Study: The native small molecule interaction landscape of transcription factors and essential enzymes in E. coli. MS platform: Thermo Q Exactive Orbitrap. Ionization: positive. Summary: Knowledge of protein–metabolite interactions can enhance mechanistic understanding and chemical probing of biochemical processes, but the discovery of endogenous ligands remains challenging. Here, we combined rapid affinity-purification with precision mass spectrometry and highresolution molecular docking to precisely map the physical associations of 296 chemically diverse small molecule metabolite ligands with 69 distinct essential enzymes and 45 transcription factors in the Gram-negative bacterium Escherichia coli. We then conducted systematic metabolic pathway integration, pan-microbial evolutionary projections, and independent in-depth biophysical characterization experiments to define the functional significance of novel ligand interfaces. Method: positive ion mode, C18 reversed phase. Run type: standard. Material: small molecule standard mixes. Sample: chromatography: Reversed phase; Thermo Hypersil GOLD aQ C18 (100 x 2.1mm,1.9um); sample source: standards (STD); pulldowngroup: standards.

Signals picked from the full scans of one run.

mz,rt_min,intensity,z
259.967,0.63,4.6e5,-
234.988,0.63,4.0e5,-
384.042,0.66,3.4e5,-
252.109,0.67,2.1e7,1
314.031,0.67,1.0e6,1
185.006,0.67,7.9e5,-
529.973,0.67,5.6e5,1
253.106,0.67,3.8e5,-
227.085,0.77,8.5e5,1
168.102,0.78,6.7e5,-
204.066,0.80,9.3e6,1
221.092,0.80,7.3e6,1
151.075,0.80,2.0e6,1
160.076,0.80,7.8e5,1
162.055,0.80,5.4e5,-
321.017,0.80,4.7e5,-
186.055,0.80,4.3e5,-
479.172,0.83,7.8e6,1
246.862,0.83,2.2e6,1
334.837,0.83,9.5e5,-
318.792,0.83,4.8e5,-
363.790,0.83,3.9e5,-
173.962,0.83,3.5e5,-
244.867,0.83,3.3e5,-
236.878,0.83,3.1e5,-
209.128,0.85,6.8e7,1
349.064,0.85,1.8e6,1
160.953,0.85,5.9e5,-
210.126,0.85,4.0e5,-
163.977,0.85,4.0e5,-
190.873,0.85,3.9e5,-
278.889,0.85,3.9e5,-
284.894,0.86,6.1e5,-
210.058,0.88,3.2e5,-
264.873,0.89,5.5e6,1
281.912,0.89,6.7e5,1
295.892,0.89,3.8e5,-
238.943,0.91,1.5e6,-
191.972,0.91,9.4e5,-
262.878,0.91,6.7e5,-
